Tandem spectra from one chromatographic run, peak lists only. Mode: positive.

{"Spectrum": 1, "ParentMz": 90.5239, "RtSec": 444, "masses": [80.938], "heights": [1000]}

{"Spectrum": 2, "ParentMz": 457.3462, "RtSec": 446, "masses": [154.055, 157.098, 188.056, 224.061, 226.104, 261.136, 284.264, 294.931, 298.146, 303.300, 313.210, 314.770, 327.248, 331.158, 337.221, 338.340, 358.284, 391.269, 397.246, 399.198, 407.126, 409.303, 411.244, 419.087, 426.219, 430.103, 435.853, 440.201, 447.813, 449.304, 455.185, 455.219, 455.321, 455.365, 455.393, 457.346], "heights": [181, 214, 238, 171, 186, 186, 186, 257, 352, 248, 252, 248, 167, 176, 148, 214, 209, 167, 167, 71, 129, 186, 48, 143, 243, 95, 424, 157, 124, 171, 148, 176, 209, 162, 190, 1000]}

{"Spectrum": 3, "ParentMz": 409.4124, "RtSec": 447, "masses": [95.085, 98.102, 105.071, 135.121, 191.066, 193.161, 205.103, 230.004, 233.232, 245.181, 251.182, 252.902, 264.277, 268.065, 270.270, 316.306, 320.289, 321.308, 321.857, 327.103, 331.317, 337.198, 348.202, 348.325, 353.281, 358.306, 363.309, 364.254, 366.017, 366.409, 367.955, 376.319, 391.306, 407.326, 407.406, 409.418], "heights": [444, 544, 478, 678, 456, 522, 533, 500, 400, 478, 467, 544, 678, 511, 700, 400, 567, 567, 489, 422, 467, 411, 444, 533, 567, 478, 411, 855, 411, 511, 433, 533, 811, 422, 700, 1000]}

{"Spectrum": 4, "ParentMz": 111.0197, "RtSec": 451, "masses": [88.022, 91.918, 97.021, 97.035, 98.003, 100.015, 100.076, 101.949, 106.011, 109.017], "heights": [667, 173, 629, 259, 173, 1000, 185, 802, 580, 580]}

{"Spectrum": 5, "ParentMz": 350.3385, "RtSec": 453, "masses": [89.067, 147.095, 151.149, 178.953, 194.218, 197.208, 199.861, 210.182, 221.192, 239.114, 248.198, 267.731, 283.172, 293.100, 303.262, 303.307, 304.256, 308.338, 309.283, 317.216, 321.311, 350.342], "heights": [314, 173, 282, 353, 417, 250, 186, 391, 244, 250, 269, 147, 327, 244, 276, 256, 224, 263, 314, 109, 397, 1000]}

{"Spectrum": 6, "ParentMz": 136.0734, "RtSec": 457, "masses": [117.960, 136.073], "heights": [232, 1000]}

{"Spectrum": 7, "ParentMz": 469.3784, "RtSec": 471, "masses": [133.084, 135.020, 184.891, 212.004, 212.076, 213.094, 217.150, 221.176, 235.252, 239.147, 246.277, 250.180, 252.256, 255.271, 276.882, 284.808, 287.182, 307.140, 315.160, 331.913, 344.062, 380.132, 387.415, 406.330, 409.305, 413.257, 430.344, 431.203, 439.858, 450.753, 460.271, 467.172, 469.376], "heights": [200, 123, 264, 323, 71, 181, 174, 316, 303, 97, 32, 187, 32, 174, 264, 252, 258, 200, 129, 155, 90, 213, 32, 400, 187, 355, 258, 245, 181, 129, 32, 316, 1000]}

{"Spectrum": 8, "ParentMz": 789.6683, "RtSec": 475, "masses": [141.178, 184.888, 208.016, 212.166, 242.859, 242.965, 274.940, 284.184, 297.135, 319.090, 325.324, 350.780, 360.324, 361.091, 361.326, 362.339, 376.979, 394.337, 405.084, 405.937, 406.331, 407.332, 407.437, 407.488, 408.304, 408.337, 410.847, 422.314, 427.215, 449.230, 477.181, 563.290, 609.019, 634.444, 640.941, 730.353], "heights": [53, 55, 61, 44, 54, 57, 52, 52, 50, 91, 55, 41, 156, 60, 100, 42, 46, 48, 41, 58, 1000, 165, 52, 41, 62, 44, 46, 41, 57, 57, 42, 66, 45, 45, 48, 42]}

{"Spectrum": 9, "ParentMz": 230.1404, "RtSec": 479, "masses": [87.040, 90.977, 116.975, 145.075, 148.094, 172.101, 173.115, 184.892, 184.924, 191.077, 192.125, 199.211, 210.998, 230.142], "heights": [232, 198, 256, 145, 416, 256, 164, 333, 295, 203, 150, 92, 227, 1000]}

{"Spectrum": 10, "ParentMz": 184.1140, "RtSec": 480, "masses": [116.975, 117.979, 127.974, 132.970, 139.984, 140.995, 143.960, 143.995, 161.972, 166.011, 179.983, 184.111], "heights": [257, 386, 343, 350, 264, 264, 843, 71, 386, 300, 271, 1000]}

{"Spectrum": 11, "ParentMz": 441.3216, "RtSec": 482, "masses": [123.115, 127.150, 161.993, 169.032, 181.916, 217.913, 221.147, 229.994, 234.150, 240.921, 259.822, 272.028, 301.059, 303.174, 311.182, 315.302, 331.168, 348.328, 353.146, 367.273, 371.170, 374.013, 376.339, 377.358, 382.295, 388.195, 393.249, 399.169, 401.357, 409.057, 411.401, 424.738, 439.379, 441.319], "heights": [477, 932, 614, 159, 420, 398, 591, 466, 420, 364, 420, 386, 409, 205, 375, 670, 375, 386, 580, 591, 386, 57, 511, 409, 352, 466, 443, 443, 307, 477, 455, 341, 193, 1000]}

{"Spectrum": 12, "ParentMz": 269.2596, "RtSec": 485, "masses": [83.090, 135.004, 135.087, 148.074, 169.018, 172.087, 177.953, 181.149, 186.123, 189.997, 191.995, 195.929, 209.202, 212.078, 214.133, 226.252, 239.208, 241.229, 254.138, 269.258], "heights": [688, 179, 396, 330, 490, 538, 47, 519, 632, 274, 340, 47, 217, 415, 406, 340, 462, 538, 47, 1000]}

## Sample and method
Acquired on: maXis
Run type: blank
Method: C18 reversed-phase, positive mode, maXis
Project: Skin of the Hadza - C18-LC-MS/MS Positive Polarity
